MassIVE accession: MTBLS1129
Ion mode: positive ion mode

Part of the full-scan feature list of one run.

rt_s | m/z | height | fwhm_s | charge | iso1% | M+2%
489 | 808.581 | 1.4e5 | 3 | 1 | 36 | -
489 | 778.534 | 1.3e5 | 3 | 1 | 39 | 25
489 | 828.550 | 1.3e5 | 3 | 1 | 39 | 26
489 | 723.539 | 8.3e4 | 3 | 1 | 34 | 24
489 | 752.521 | 8.1e4 | 3 | 1 | 34 | 11
489 | 756.552 | 6.3e4 | 18 | 1 | 36 | -
489 | 806.564 | 5.7e4 | 18 | - | - | -
489 | 810.592 | 5.1e4 | 3 | 1 | 30 | -
489 | 802.535 | 3.6e4 | 3 | 1 | 39 | -
489 | 537.340 | 3.4e4 | 48 | - | - | -
489 | 473.264 | 3.0e4 | 9 | 1 | 23 | -
489 | 581.365 | 2.7e4 | 39 | 1 | 28 | 6
489 | 726.505 | 2.6e4 | 3 | - | - | -
489 | 854.563 | 2.5e4 | 3 | 1 | 43 | 17
489 | 449.288 | 4.3e4 | 65 | 1 | 20 | 4
491 | 196.171 | 2.1e5 | 60 | - | - | -
492 | 701.557 | 2.6e4 | 14 | - | - | -
493 | 310.309 | 3.8e4 | 3 | 1 | 18 | -
494 | 284.295 | 3.9e4 | 3 | 1 | 18 | -
494 | 473.295 | 3.7e4 | 2 | 1 | 20 | -
498 | 336.326 | 2.7e4 | 3 | 1 | 21 | -
508 | 663.452 | 2.4e4 | 13 | - | - | -
508 | 708.507 | 2.8e4 | 12 | - | - | -
510 | 385.173 | 7.1e4 | 2 | - | - | -
510 | 279.093 | 4.3e4 | 58 | - | - | -
511 | 605.438 | 3.1e4 | 3 | 1 | 31 | -
511 | 561.412 | 3.8e4 | 4 | 1 | 29 | 6
512 | 517.386 | 3.0e4 | 4 | 1 | 28 | 5
515 | 413.266 | 6.6e5 | 3 | 1 | 19 | 2
516 | 391.284 | 6.7e4 | 3 | 1 | 21 | 9
516 | 413.474 | 3.0e4 | 3 | 1 | 7 | -
525 | 338.342 | 9.7e5 | 3 | 1 | 17 | 1
540 | 209.203 | 2.4e4 | 2 | - | - | -
541 | 758.568 | 2.4e4 | 38 | 1 | 40 | -
573 | 553.392 | 2.9e5 | 4 | 1 | 26 | 6
573 | 531.410 | 1.5e5 | 4 | 1 | 27 | 7
613 | 429.373 | 7.9e4 | 4 | 1 | 45 | 10
630 | 279.096 | 3.7e4 | 1 | 1 | 13 | -
634 | 102.128 | 2.7e4 | 6 | 1 | 6 | -
635 | 144.982 | 1.7e6 | 2 | 1 | 3 | 45
